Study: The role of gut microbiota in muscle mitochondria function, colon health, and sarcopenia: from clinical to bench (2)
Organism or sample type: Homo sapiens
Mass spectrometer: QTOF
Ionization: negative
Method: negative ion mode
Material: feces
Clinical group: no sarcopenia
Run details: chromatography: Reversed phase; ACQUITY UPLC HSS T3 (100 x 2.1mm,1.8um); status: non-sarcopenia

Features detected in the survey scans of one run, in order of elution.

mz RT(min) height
119.037 3.50 3.5e2
193.816 3.50 2.3e2
579.148 3.51 5.3e2
407.134 3.51 4.9e2
437.118 3.51 4.2e2
184.097 3.51 3.4e2
377.125 3.51 2.6e2
244.064 3.51 6.0e2
177.845 3.51 4.9e2
410.100 3.51 3.5e2
116.050 3.52 6.7e2
352.889 3.52 6.7e2
128.051 3.52 5.0e2
453.136 3.52 3.2e2
229.144 3.53 1.3e3
131.038 3.53 1.0e3
350.892 3.53 7.6e2
201.113 3.53 6.3e2
309.999 3.53 5.1e2
232.561 3.53 4.8e2
171.102 3.53 3.4e2
358.197 3.54 6.3e2
171.066 3.54 4.0e2
195.103 3.54 3.8e2
363.108 3.55 1.1e3
265.075 3.55 1.0e3
227.129 3.55 7.6e2
215.093 3.56 9.4e2
403.103 3.56 7.9e2
165.056 3.56 6.5e2
243.898 3.56 3.4e2
393.893 3.56 3.2e2
237.078 3.56 2.9e2
309.099 3.56 5.9e2
245.048 3.56 5.0e2
419.100 3.56 4.1e2
220.846 3.56 3.7e2
338.172 3.56 3.2e2
215.129 3.56 3.1e2
97.960 3.56 3.0e2
321.146 3.57 9.2e2
285.928 3.57 8.4e2
283.930 3.57 6.4e2
208.062 3.57 5.5e2
387.071 3.57 4.0e2
229.108 3.57 3.4e2
319.908 3.58 6.4e2
287.925 3.58 5.5e2
141.056 3.58 4.7e2
179.841 3.58 4.6e2
327.087 3.58 4.0e2
253.108 3.59 1.0e3
321.905 3.59 6.7e2
247.155 3.59 5.7e2
315.108 3.59 4.4e2
377.163 3.59 3.4e2
323.901 3.59 2.8e2
135.046 3.59 2.6e2
223.842 3.60 5.4e2
461.107 3.60 4.7e2
400.139 3.61 6.9e2
269.951 3.61 4.9e2
463.132 3.61 3.6e2
392.098 3.61 4.1e2
389.123 3.61 3.7e2
329.104 3.62 3.3e2
305.106 3.63 1.2e3
157.087 3.63 9.1e2
844.384 3.63 8.9e2
222.830 3.63 5.0e2
271.948 3.63 4.3e2
217.108 3.64 1.1e3
121.029 3.64 5.0e2
259.118 3.64 4.9e2
299.112 3.64 4.4e2
489.212 3.65 1.4e3
369.904 3.65 8.5e2
205.051 3.65 5.4e2
247.119 3.65 5.1e2
333.927 3.66 1.3e3
598.354 3.66 9.6e2
367.907 3.66 8.8e2
359.135 3.66 8.2e2
386.155 3.66 7.8e2
261.161 3.66 7.1e2
163.076 3.66 6.5e2
407.134 3.66 5.4e2
333.100 3.66 5.2e2
253.072 3.66 2.8e2
243.123 3.66 1.1e3
357.122 3.67 7.9e2
136.077 3.67 7.6e2
419.111 3.67 5.4e2
384.141 3.67 5.3e2
195.933 3.67 4.2e2
259.145 3.68 7.1e2
417.118 3.69 8.8e2
394.113 3.69 5.2e2
287.057 3.69 3.2e2
471.092 3.70 1.1e3
534.088 3.70 7.4e2
177.019 3.70 5.9e2
387.970 3.70 5.2e2
389.966 3.70 5.0e2
507.069 3.70 4.2e2
367.969 3.71 1.2e3
263.090 3.71 1.1e3
347.113 3.71 7.5e2
304.103 3.71 6.4e2
405.943 3.71 5.8e2
342.050 3.71 5.7e2
319.084 3.71 5.4e2
351.993 3.71 5.0e2
361.056 3.71 4.4e2
491.227 3.71 8.0e2
184.098 3.71 7.8e2
289.074 3.71 6.8e2
469.077 3.71 5.6e2
159.066 3.72 9.3e2
361.131 3.72 6.2e2
217.851 3.72 3.1e2
224.826 3.73 3.9e2
165.912 3.74 4.6e2
93.035 3.74 3.3e2
311.115 3.75 1.3e3
197.903 3.75 3.4e2
514.892 3.75 3.0e2
579.148 3.76 3.6e2
268.953 3.76 2.7e2
261.134 3.76 1.1e3
291.089 3.76 7.2e2
387.108 3.76 4.6e2
111.082 3.77 1.1e3
400.038 3.77 7.6e2
335.920 3.77 6.2e2
297.947 3.77 6.2e2
309.134 3.77 5.7e2
164.035 3.77 5.7e2
333.922 3.77 5.5e2
436.013 3.77 4.6e2
374.145 3.77 4.5e2
372.130 3.77 3.8e2
99.082 3.78 6.4e2
219.124 3.78 4.3e2
363.943 3.78 2.7e2
229.107 3.78 2.6e2
359.076 3.79 1.3e3
357.061 3.79 4.1e2
295.121 3.79 4.0e2
290.139 3.79 3.9e2
313.071 3.79 3.6e2
137.025 3.80 1.1e3
225.113 3.81 7.6e2
259.118 3.81 6.0e2
315.087 3.81 5.5e2
165.056 3.81 4.2e2
243.124 3.81 3.8e2
400.102 3.81 3.5e2
119.037 3.81 3.4e2
243.898 3.81 3.2e2
259.816 3.81 9.5e2
220.846 3.81 3.3e2
595.143 3.82 1.3e3
209.949 3.82 7.0e2
203.832 3.82 4.0e2
355.142 3.82 2.7e2
288.182 3.83 4.2e2
119.948 3.83 2.6e2
331.121 3.84 1.1e3
275.150 3.84 5.6e2
261.161 3.84 3.3e2
203.129 3.84 2.8e2
283.155 3.85 1.2e3
455.134 3.85 7.8e2
303.087 3.85 6.7e2
349.092 3.85 6.6e2
429.934 3.85 3.6e2
261.134 3.85 3.3e2
347.077 3.86 1.3e3
426.029 3.86 1.0e3
364.160 3.86 7.7e2
297.970 3.86 6.8e2
428.028 3.86 6.5e2
367.928 3.86 5.0e2
298.977 3.86 4.9e2
462.006 3.86 4.6e2
424.217 3.86 4.5e2
464.003 3.86 4.2e2
373.019 3.86 2.7e2
191.071 3.87 1.4e3
294.058 3.87 1.1e3
267.040 3.87 7.7e2
231.123 3.87 6.1e2
135.046 3.87 5.7e2
417.155 3.87 5.4e2
317.063 3.87 4.8e2
264.008 3.87 4.6e2
283.005 3.87 4.4e2
379.176 3.87 3.9e2
151.040 3.87 3.5e2
